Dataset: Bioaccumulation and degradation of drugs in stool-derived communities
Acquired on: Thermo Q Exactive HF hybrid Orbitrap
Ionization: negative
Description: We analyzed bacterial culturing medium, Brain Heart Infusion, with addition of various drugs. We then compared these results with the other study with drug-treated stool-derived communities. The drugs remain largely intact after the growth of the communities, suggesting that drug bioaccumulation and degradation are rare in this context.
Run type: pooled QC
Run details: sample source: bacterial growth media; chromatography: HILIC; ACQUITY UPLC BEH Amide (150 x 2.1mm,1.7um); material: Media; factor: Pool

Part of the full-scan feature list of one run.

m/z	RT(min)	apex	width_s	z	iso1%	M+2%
162.839	0.86	1.8e5	3	-	-	-
173.926	0.86	1.6e5	5	-	-	-
286.178	0.86	1.5e5	4	-	-	-
154.032	0.86	1.5e5	2	-	-	-
391.024	0.86	1.4e5	6	-	-	-
321.110	0.86	1.3e5	4	-	-	-
274.093	0.86	1.2e5	2	-	-	-
272.125	0.86	7.6e5	5	-	-	-
182.045	0.86	5.4e5	7	-	-	-
257.067	0.86	3.8e5	7	-	-	-
296.082	0.86	3.6e5	5	-	-	-
288.109	0.86	3.1e5	6	-	-	-
75.008	0.86	2.7e5	8	-	-	-
135.010	0.86	2.4e5	5	-	-	-
601.158	0.86	2.3e5	4	-	-	-
143.045	0.86	2.0e5	6	-	-	-
199.072	0.86	1.9e5	8	-	-	-
303.131	0.86	1.5e5	5	-	-	-
85.029	0.86	1.4e5	7	-	-	-
325.119	0.87	1.3e6	4	1	20	-
134.046	0.87	1.0e6	4	-	-	-
262.097	0.87	3.3e5	4	-	-	-
276.112	0.87	3.1e5	11	-	-	-
279.057	0.87	2.4e5	5	-	-	-
115.039	0.88	1.4e6	6	-	-	-
241.083	0.88	1.4e6	5	1	12	23
538.210	0.88	7.3e5	3	1	22	-
304.079	0.88	3.2e5	5	-	-	-
567.247	0.88	2.1e5	3	-	-	-
468.247	0.88	1.0e6	5	1	26	-
169.061	0.88	9.7e5	5	-	-	-
341.044	0.88	8.2e5	4	1	19	-
355.076	0.88	5.0e5	3	-	-	-
169.098	0.88	2.5e5	5	-	-	-
301.083	0.88	2.4e5	5	-	-	-
89.004	0.88	2.0e5	4	-	-	-
105.016	0.88	1.9e5	3	-	-	-
137.035	0.88	1.3e5	5	-	-	-
325.045	0.89	1.9e5	5	-	-	-
318.110	0.90	9.0e5	5	1	23	-
309.109	0.90	7.9e5	9	-	-	-
286.141	0.90	7.7e5	5	-	-	-
483.211	0.90	6.3e5	4	-	-	-
181.061	0.90	1.6e5	9	-	-	-
537.166	0.90	1.6e5	3	-	-	-
242.093	0.90	1.4e5	5	-	-	-
145.032	0.90	1.2e5	3	-	-	-
275.104	0.90	1.2e6	4	-	-	-
260.104	0.90	1.2e6	5	1	16	-
272.104	0.90	1.1e6	5	-	-	-
277.060	0.90	7.2e5	5	-	-	-
219.077	0.90	5.6e5	7	-	-	-
242.117	0.90	4.2e5	5	-	-	-
277.096	0.90	3.8e5	5	-	-	-
248.077	0.90	2.3e5	5	-	-	-
168.066	0.90	1.9e5	7	-	-	-
204.087	0.90	1.8e5	3	-	-	-
417.200	0.90	1.4e5	4	-	-	-
279.018	0.90	1.3e5	3	-	-	-
373.011	0.90	1.3e5	7	-	-	-
242.050	0.90	1.3e5	3	-	-	-
143.034	0.91	6.8e5	5	-	-	-
505.230	0.91	6.7e5	4	1	38	-
197.129	0.91	5.2e5	4	-	-	-
60.279	0.91	5.2e5	5	-	-	-
514.231	0.91	4.7e5	3	1	34	-
287.125	0.91	4.5e5	14	-	-	-
171.946	0.91	4.3e5	3	-	-	-
386.114	0.91	3.7e5	3	-	-	-
181.098	0.91	2.9e5	5	-	-	-
269.114	0.91	2.5e5	12	-	-	-
264.037	0.91	1.8e5	3	-	-	-
208.010	0.91	1.7e5	3	-	-	-
175.024	0.91	1.7e5	3	-	-	-
306.110	0.91	1.5e5	4	-	-	-
247.001	0.91	1.4e5	5	-	-	-
172.007	0.91	1.4e5	6	-	-	-
158.045	0.92	8.1e5	5	-	-	-
482.262	0.92	6.9e5	4	-	-	-
385.071	0.92	5.9e5	3	-	-	-
159.029	0.92	4.9e5	7	-	-	-
142.050	0.92	3.6e5	11	-	-	-
140.035	0.92	3.3e5	10	-	-	-
229.952	0.92	3.1e5	4	-	-	-
161.026	0.92	2.9e5	3	-	-	-
517.231	0.92	2.6e5	3	-	-	-
298.177	0.92	2.2e5	7	-	-	-
253.093	0.92	1.7e5	2	-	-	-
279.093	0.92	1.6e5	3	-	-	-
779.294	0.92	1.6e5	2	-	-	-
206.012	0.92	1.5e5	4	-	-	-
227.056	0.92	1.5e5	2	-	-	-
386.194	0.92	1.2e5	5	-	-	-
186.040	0.92	7.2e5	7	-	-	-
185.045	0.92	5.4e5	4	-	-	-
263.104	0.92	5.2e5	8	-	-	-
245.984	0.92	5.0e5	3	-	-	-
362.136	0.92	4.8e5	3	-	-	-
60.280	0.92	4.8e5	5	-	-	-
135.026	0.92	4.4e5	4	-	-	-
271.096	0.92	3.8e5	3	-	-	-
79.956	0.92	3.8e5	6	-	-	-
350.136	0.92	3.4e5	3	-	-	-
144.959	0.92	2.7e5	3	-	-	-
386.157	0.92	2.6e5	4	-	-	-
276.055	0.92	2.4e5	12	-	-	-
226.995	0.92	2.2e5	12	-	-	-
273.092	0.92	2.2e5	2	-	-	-
477.246	0.92	1.9e5	3	-	-	-
122.975	0.92	1.8e5	6	-	-	-
129.038	0.92	1.5e5	11	-	-	-
198.077	0.93	1.3e6	4	-	-	-
353.135	0.93	1.2e6	3	-	-	-
181.050	0.93	1.0e6	5	-	-	-
201.038	0.93	9.9e5	3	-	-	-
180.066	0.93	9.8e5	18	-	-	-
87.008	0.93	9.1e5	5	-	-	-
186.045	0.93	9.0e5	5	-	-	-
202.072	0.93	8.5e5	7	-	-	-
190.076	0.93	8.0e5	3	-	-	-
89.260	0.93	5.7e5	4	-	-	-
99.925	0.93	5.4e5	5	-	-	-
247.099	0.93	4.7e5	5	-	-	-
363.141	0.93	4.6e5	2	-	-	-
157.011	0.93	4.5e5	4	-	-	-
323.007	0.93	4.2e5	2	-	-	-
114.024	0.93	3.9e5	3	-	-	-
223.020	0.93	3.8e5	12	-	-	-
245.084	0.93	3.7e5	7	-	-	-
181.017	0.93	2.4e5	4	-	-	-
215.103	0.93	1.8e5	3	-	-	-
315.028	0.93	1.8e5	3	-	-	-
214.072	0.93	1.7e5	3	-	-	-
333.137	0.93	1.6e5	3	-	-	-
274.130	0.93	1.5e5	4	-	-	-
232.975	0.94	1.2e6	3	-	-	-
179.056	0.94	1.1e6	3	-	-	-
330.167	0.94	9.5e5	3	1	20	-
172.061	0.94	9.2e5	9	-	-	-
366.177	0.94	6.7e5	3	-	-	-
156.030	0.94	6.5e5	3	-	-	-
94.994	0.94	6.1e5	4	-	-	-
88.788	0.94	5.9e5	5	-	-	-
316.151	0.94	5.5e5	3	-	-	-
278.981	0.94	4.6e5	3	-	-	-
128.071	0.94	3.3e5	7	-	-	-
231.967	0.94	2.9e5	3	-	-	-
241.973	0.94	2.4e5	2	-	-	-
355.207	0.94	2.1e5	5	-	-	-
213.124	0.94	2.1e5	4	-	-	-
170.082	0.94	2.0e5	4	-	-	-
79.956	0.94	1.7e5	10	-	-	-
303.027	0.94	1.5e5	3	-	-	-
316.121	0.95	1.0e6	4	-	-	-
332.096	0.95	8.2e5	3	-	-	-
460.231	0.95	7.7e5	3	-	-	-
160.061	0.95	5.3e5	4	-	-	-
241.010	0.95	4.9e5	11	-	-	-
71.013	0.95	4.4e5	5	-	-	-
381.129	0.95	3.8e5	5	-	-	-
318.137	0.95	3.6e5	3	-	-	-
415.220	0.95	3.4e5	4	-	-	-
152.986	0.95	3.4e5	7	-	-	-
194.988	0.95	1.8e5	6	-	-	-
257.006	0.95	1.4e5	7	-	-	-
254.080	0.95	9.0e5	4	-	-	-
281.099	0.95	8.8e5	4	-	-	-
127.000	0.95	4.3e5	4	-	-	-
244.968	0.95	3.9e5	4	-	-	-
263.125	0.95	3.8e5	6	-	-	-
408.168	0.95	3.3e5	2	-	-	-
308.135	0.95	3.3e5	3	-	-	-
358.112	0.95	3.2e5	3	-	-	-
256.077	0.95	2.3e5	2	-	-	-
260.970	0.96	1.3e6	4	-	-	-
89.018	0.96	9.9e5	3	-	-	-
128.996	0.96	3.2e5	23	-	-	-
229.033	0.97	5.9e5	3	-	-	-
390.049	0.97	3.2e5	3	-	-	-
130.992	0.97	2.9e5	5	-	-	-
232.028	0.97	2.6e5	7	-	-	-
100.003	0.97	2.3e5	12	-	-	-
265.093	0.97	2.2e5	4	-	-	-
117.375	0.98	1.0e6	4	-	-	-
116.664	0.98	9.7e5	4	-	-	-
98.024	0.98	6.4e5	3	-	-	-
290.034	0.98	5.9e5	5	-	-	-
260.023	0.98	3.4e5	4	-	-	-
92.995	0.98	3.1e5	16	-	-	-
301.012	0.98	2.6e5	6	-	-	-
185.006	0.98	2.5e5	7	-	-	-
216.944	0.99	1.4e6	7	-	-	-
235.046	0.99	8.1e5	2	-	-	-
392.204	0.99	7.9e5	3	-	-	-
176.997	0.99	4.1e5	12	-	-	-
182.118	0.99	3.5e5	5	-	-	-
112.962	0.99	3.4e5	10	-	-	-
191.014	0.99	2.9e5	12	-	-	-
255.026	0.99	2.7e5	12	-	-	-
305.023	0.99	2.4e5	14	-	-	-
